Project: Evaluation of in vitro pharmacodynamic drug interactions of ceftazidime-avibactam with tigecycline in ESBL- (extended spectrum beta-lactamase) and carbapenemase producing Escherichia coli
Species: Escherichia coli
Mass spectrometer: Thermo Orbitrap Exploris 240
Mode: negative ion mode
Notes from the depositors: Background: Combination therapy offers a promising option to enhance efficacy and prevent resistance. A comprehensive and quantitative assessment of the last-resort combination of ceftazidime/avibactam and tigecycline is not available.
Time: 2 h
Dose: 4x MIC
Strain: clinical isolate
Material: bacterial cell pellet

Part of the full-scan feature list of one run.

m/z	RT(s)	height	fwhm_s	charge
701.530	41	3.9e5	4	1
609.558	41	3.5e5	5	-
314.078	41	2.8e5	4	-
315.076	41	2.0e5	6	-
166.041	41	2.0e5	4	-
66.172	41	2.0e5	2	-
91.022	41	1.9e5	4	-
463.452	41	1.7e5	5	-
667.546	41	1.4e5	3	-
527.469	41	1.3e5	4	-
609.522	41	1.1e5	2	-
597.583	41	1.0e5	3	-
313.079	41	1.3e6	6	-
491.484	41	7.3e5	5	1
571.498	41	6.6e5	4	1
598.517	41	4.9e5	4	-
507.515	41	4.9e5	5	-
485.282	41	4.5e5	7	1
549.562	41	4.1e5	5	1
489.278	41	3.7e5	6	1
366.338	41	3.7e5	4	1
619.640	41	2.9e5	4	1
437.437	41	2.8e5	4	-
297.047	41	2.6e5	5	-
435.421	41	2.5e5	4	-
471.442	41	2.5e5	3	-
507.479	41	2.3e5	4	-
626.547	41	2.3e5	6	-
513.489	41	1.6e5	4	-
479.484	41	1.6e5	4	-
134.866	41	1.4e5	6	-
555.536	41	1.2e5	4	-
167.038	41	1.2e5	4	-
313.286	41	1.2e5	3	-
539.479	41	1.1e5	2	-
154.948	41	1.1e5	24	-
521.531	41	1.1e5	2	-
487.437	41	1.1e5	4	-
543.464	41	1.1e5	2	-
412.380	41	1.1e5	3	-
